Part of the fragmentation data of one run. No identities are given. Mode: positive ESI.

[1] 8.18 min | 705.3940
strong (>30%): 365.137 366.135 585.433 586.436
medium (5-30%): 142.939 149.025 188.806 228.135 239.087 243.123 253.097 265.102 265.162 281.098 293.902 314.898 327.832 337.105 337.269 353.159 369.282 375.213 409.340 453.715 459.288 469.358 495.142 512.331 601.432 604.450 606.458 617.335 619.912 625.427 627.479 688.498

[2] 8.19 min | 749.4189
strong (>30%): 749.409
medium (5-30%): 173.149 231.197 239.093 309.124 327.134 629.459 630.460 631.471 647.466 648.478 649.469 670.556 743.070
weak (<5%): 115.110 118.970 149.025 228.264 277.243 278.034 301.714 309.240 310.133 336.773 347.273 353.167 353.215 385.280 389.153 470.398 475.843 493.344 581.927 626.389 650.466 686.007

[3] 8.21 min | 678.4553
strong (>30%): 598.487 599.496 603.445
medium (5-30%): 124.991 173.149 196.187 337.105 338.102 365.135 366.138 367.915 467.286 478.870 501.414 524.362 541.287 552.870 580.671 581.469 582.466 600.488
weak (<5%): 190.083 299.289 309.219 537.440

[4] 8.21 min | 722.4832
strong (>30%): 626.517 642.515 643.520
medium (5-30%): 118.096 161.117 227.193 241.208 248.077 283.166 308.734 463.858 625.490 627.524 644.520 647.470 719.520
weak (<5%): 133.086 203.074 248.146 271.025 413.215 501.378 581.462 603.817 621.423 645.544 706.374 719.376 720.341

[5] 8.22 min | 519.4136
strong (>30%): 117.090 173.154 299.240 510.892 511.392 513.372 513.869 519.406
medium (5-30%): 105.032 160.140 177.091 178.097 214.158 231.194 233.172 241.198 243.177 250.202 261.706 269.719 270.228 272.199 273.192 290.730 330.732 355.716 365.323 371.238 452.847 468.314 472.825 478.849 511.899 512.400 513.323 514.382

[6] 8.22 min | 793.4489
strong (>30%): 673.484 793.437
medium (5-30%): 309.130 674.489 675.496 692.503 713.537
weak (<5%): 107.009 142.096 195.058 214.152 221.079 227.200 228.201 252.206 271.286 283.111 291.226 315.188 317.249 364.988 431.874 482.187 493.344 534.370 585.434 629.453 630.449 670.537 673.752 691.498 693.505 694.509 705.385 708.046 790.418

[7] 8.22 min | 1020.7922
strong (>30%): 115.079 117.090 123.944 173.153 231.197 233.208 265.139 549.379 707.121 717.462 794.444 881.488 927.603 1017.509 1018.705
medium (5-30%): 347.284 405.324 407.283 507.326 599.311 1000.005 1003.740 1004.747 1005.732 1007.621

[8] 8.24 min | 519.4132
strong (>30%): 510.891 511.394 513.369
medium (5-30%): 115.112 117.091 173.153 175.132 177.090 214.156 231.194 233.173 250.199 269.719 272.198 289.237 298.742 299.241 301.219 330.237 511.893 512.396 513.871 514.372
weak (<5%): 116.117 174.159 241.200 243.177 291.220 328.270 356.782

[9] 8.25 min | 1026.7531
strong (>30%): 1021.783 1022.782 1023.779 1023.888
medium (5-30%): 107.978 115.116 118.098 289.234 337.028 405.107 409.227 442.758 470.269 563.372 627.419 942.860 954.660 1004.732 1022.956 1024.472 1024.783

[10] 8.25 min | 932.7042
strong (>30%): 932.690
medium (5-30%): 97.102 117.087 130.943 173.152 174.153 231.190 289.227 337.112 347.036 405.303 539.419 654.854 749.408 795.484 839.572 891.626 892.635
weak (<5%): 793.439

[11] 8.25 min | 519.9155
strong (>30%): 173.153 510.891 511.394
medium (5-30%): 115.112 117.092 175.133 214.154 231.194 233.171 243.177 269.719 270.220 272.697 298.738 327.763 330.239 511.897 512.393 513.369 513.872 514.375
weak (<5%): 241.200 272.199 291.216 301.222 328.266

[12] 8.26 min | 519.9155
strong (>30%): 173.153 510.891 511.393 513.369
medium (5-30%): 115.112 117.090 175.134 185.134 214.156 231.194 233.174 243.176 269.719 270.219 272.198 289.238 298.739 327.756 330.240 369.261 511.893 512.393 513.872 514.369
weak (<5%): 347.278 405.321 463.364 505.326

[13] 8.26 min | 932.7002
strong (>30%): 115.110 117.089 169.123 192.950 231.195 233.174 253.176 524.867 607.731 673.483 695.479 723.059 823.563 839.553 891.629

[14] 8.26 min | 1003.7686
strong (>30%): 173.152 231.194
medium (5-30%): 115.072 115.114 116.112 117.087 118.098 173.115 174.156 175.132 177.151 189.133 233.172 247.185 249.205 250.176 251.184 285.006 289.238 291.221 347.280 349.258 385.233 387.773 405.322 463.363 530.191 547.456 574.306 581.413 656.533 685.704 906.679 907.659 908.703 911.625

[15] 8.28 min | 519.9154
strong (>30%): 173.154 510.892 511.394 511.896 513.370 519.908
medium (5-30%): 115.111 117.091 174.157 175.132 214.154 231.196 233.174 241.199 243.177 269.720 270.220 272.198 272.700 289.237 298.742 301.216 327.759 328.262 330.236 347.283 512.397 513.873 514.374
weak (<5%): 157.122 301.717 387.267 406.325

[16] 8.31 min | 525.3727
strong (>30%): 513.372 513.872 514.373 521.881 522.384 522.883 525.365
medium (5-30%): 115.110 116.112 117.093 173.151 174.155 214.153 231.194 243.175 244.178 272.197 272.697 301.221 301.720 360.256 371.243 487.337 523.382

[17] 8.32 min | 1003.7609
strong (>30%): 173.152 231.195
medium (5-30%): 84.891 101.097 115.110 116.116 117.091 119.096 149.071 159.137 174.153 175.132 183.139 189.155 217.179 231.060 233.169 233.200 249.203 250.197 289.237 290.250 291.214 305.233 309.226 322.126 337.108 365.296 374.265 400.856 408.307 463.357 521.389 715.546 818.817 1003.761

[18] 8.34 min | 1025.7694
strong (>30%): 1021.783 1022.786 1023.772
medium (5-30%): 103.060 115.110 173.154 174.156 175.141 231.195 232.200 233.198 249.077 251.064 290.249 301.099 310.928 366.144 821.550 916.888 1004.743 1020.774 1022.670 1023.782 1024.075 1024.160

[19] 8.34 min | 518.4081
strong (>30%): 173.153 510.892 511.393
medium (5-30%): 99.083 115.111 117.092 174.160 178.099 231.194 269.717 272.197 272.709 291.222 298.739 311.210 327.765 371.237 380.910 499.215 511.076 511.895 512.939 513.370 513.873 514.868

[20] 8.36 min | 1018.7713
strong (>30%): 115.076 165.127 173.156 183.096 231.196 289.241 291.222 304.841 345.187 359.894 368.274 406.329 455.266 463.345 818.403 875.415 883.516 886.597 969.455 1003.742

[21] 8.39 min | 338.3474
strong (>30%): 107.081 124.119 125.130 128.107 139.145 143.125 153.094 156.975 170.151 181.195 184.163 198.185 205.188 209.190 211.205 216.036 222.922 223.204 226.217 226.253 278.147 282.275 309.898 321.313 335.342 336.685
medium (5-30%): 254.253 303.300

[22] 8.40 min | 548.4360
strong (>30%): 173.153 539.912 540.417 540.914 542.398
medium (5-30%): 115.078 185.125 213.163 243.176 269.721 270.227 272.191 299.236 337.112 339.247 356.778 357.293 385.795 386.311 387.449 429.271 431.172 479.066 513.376 529.341 541.060 541.411 541.490 542.891

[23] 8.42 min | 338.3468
strong (>30%): 107.097 109.100 123.118 135.115 169.160 184.167 198.191 202.910 226.217 247.239 296.296 303.301 321.313 322.320
medium (5-30%): 125.129 141.162 149.133 153.126 170.153 177.161 183.786 208.215 266.254 282.281

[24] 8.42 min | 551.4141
strong (>30%): 539.913 540.413 542.392 548.426 548.927 549.428 551.406
medium (5-30%): 115.111 117.091 173.154 175.135 214.153 231.195 232.198 233.175 243.180 269.716 272.201 298.743 301.215 327.760 330.246 365.292 414.849 540.920 541.417 542.896 543.387 543.905 549.859

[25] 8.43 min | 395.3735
strong (>30%): 97.104 105.071 115.054 121.037 121.101 131.086 133.101 145.100 147.120 147.162 149.026 159.118 161.131 162.136 171.117 179.174 193.196 195.125 204.178 213.167 214.169 215.179 227.189 251.049 255.211 263.113 275.276 315.297 349.173 367.208 393.295
medium (5-30%): 91.055 109.098 139.149 263.281 313.297

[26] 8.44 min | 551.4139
strong (>30%): 115.113 173.154 539.911 540.416 540.913 542.391 548.426 548.928 549.427
medium (5-30%): 117.091 174.158 175.131 214.154 231.197 233.174 241.200 243.173 269.717 270.220 272.195 289.235 298.736 299.239 301.217 310.230 327.765 347.279 356.785 371.245 429.284 541.416 542.891 543.394 543.894

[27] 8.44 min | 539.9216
strong (>30%): 115.111 173.153
medium (5-30%): 101.097 116.115 117.091 174.158 175.132 185.134 214.151 231.197 232.195 233.175 241.197 243.172 269.720 270.220 272.202 272.714 289.238 290.243 298.737 299.243 301.215 309.223 328.267 330.239 347.282 356.783 366.287 385.807 386.311 406.326 480.387 531.392

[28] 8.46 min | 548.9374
strong (>30%): 173.154 539.912 540.415 542.391
medium (5-30%): 115.111 117.092 174.157 175.132 231.195 233.175 243.177 269.720 270.220 272.196 298.740 301.217 327.761 356.781 540.917 541.419 542.893 543.393
weak (<5%): 251.186 289.237 299.243 347.278 405.321

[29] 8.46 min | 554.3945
strong (>30%): 550.905 551.405 551.907
medium (5-30%): 173.154 214.155 243.177 272.197 272.700 542.389 542.893 543.394 543.895 552.407
weak (<5%): 115.113 117.089 174.158 186.120 232.199 544.393

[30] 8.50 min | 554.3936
strong (>30%): 550.904 551.406 551.908 554.385
medium (5-30%): 115.112 173.154 214.156 231.196 243.174 272.197 301.219 542.390 542.895 543.393 552.409
weak (<5%): 272.698

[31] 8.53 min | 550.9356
strong (>30%): 115.111 173.153 539.912 540.416 542.390 548.426 548.928
medium (5-30%): 117.091 174.160 175.132 214.155 231.195 233.174 243.175 269.719 270.219 272.195 272.696 289.237 298.738 327.763 328.263 540.918 541.417 542.893 543.391 549.430
weak (<5%): 185.133 232.197 299.244 371.239

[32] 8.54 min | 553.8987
strong (>30%): 115.111 173.154 185.133 214.154 231.193 233.175 243.174 552.362
medium (5-30%): 115.075 117.088 174.157 232.203 255.153 272.198 273.207 289.242 301.717 313.207 347.283 360.256 371.235 387.273 505.345 542.379 542.895 550.883 551.408 551.914

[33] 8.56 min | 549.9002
strong (>30%): 173.153 539.913 540.415 540.915 542.391 542.893 549.897
medium (5-30%): 115.111 117.090 175.131 231.196 233.171 243.175 269.721 290.244 298.738 347.269 369.263 531.392 541.422 543.397 545.379 547.417 547.921

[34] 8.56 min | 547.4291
strong (>30%): 115.113 539.913 540.413
medium (5-30%): 115.076 117.092 131.089 173.154 175.135 185.894 231.196 241.200 243.188 269.717 271.218 272.198 289.244 298.737 308.238 313.204 330.237 331.203 352.218 364.791 422.347 429.250 481.882 533.498 540.912 542.392 542.891 543.921 545.403

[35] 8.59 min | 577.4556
strong (>30%): 568.935 569.442 577.448
medium (5-30%): 115.112 117.090 173.152 175.131 214.161 228.018 241.196 243.176 252.907 265.849 269.713 298.749 299.244 327.749 357.796 359.894 365.138 369.278 411.172 505.992 521.103 538.427 540.413 563.462 566.047 569.943 570.241 570.449 571.425 571.922 573.588 575.380 575.423

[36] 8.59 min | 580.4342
strong (>30%): 569.433 571.409 577.445 577.948 578.453
medium (5-30%): 115.114 158.128 173.152 175.141 177.151 216.179 231.197 233.172 233.195 234.171 243.177 250.212 269.724 270.227 272.194 287.961 289.230 298.734 299.236 299.732 301.207 337.748 385.799 397.782 412.258 440.865 453.834 480.377 539.903 568.930 569.931

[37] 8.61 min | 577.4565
strong (>30%): 568.935 569.436 569.933
medium (5-30%): 115.112 116.084 117.091 173.156 174.162 212.175 214.159 231.196 241.198 243.182 269.719 272.201 289.235 290.238 299.233 301.216 327.762 330.242 331.231 365.289 403.309 405.328 482.370 570.438 571.417 571.910 572.411

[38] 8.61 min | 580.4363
strong (>30%): 173.152 568.932 569.435 571.411 577.447 577.947 578.450
medium (5-30%): 115.110 175.159 176.137 214.156 231.177 231.196 233.172 250.192 270.227 272.197 298.738 301.714 327.755 330.230 385.803 414.821 427.312 429.279 569.934 570.436 571.915 572.417 576.424

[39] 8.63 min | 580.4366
strong (>30%): 568.935 569.436 569.937 577.447 577.949 578.451
medium (5-30%): 115.112 117.092 173.153 174.156 231.196 233.173 241.200 243.174 269.720 270.224 272.196 289.243 298.742 327.761 330.238 349.266 356.782 405.323 429.272 570.442 571.412 571.911 572.407
weak (<5%): 175.133 214.157 572.914

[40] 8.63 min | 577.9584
strong (>30%): 117.090 173.153 568.934 569.434 569.939 571.412
medium (5-30%): 115.111 116.113 174.155 175.132 231.196 233.175 241.192 243.174 269.720 272.195 289.237 298.738 327.766 330.241 347.283 356.779 371.243 385.800 405.316 571.908

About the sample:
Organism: Homo sapiens
Instrument: maXis
Material: skin swab
Data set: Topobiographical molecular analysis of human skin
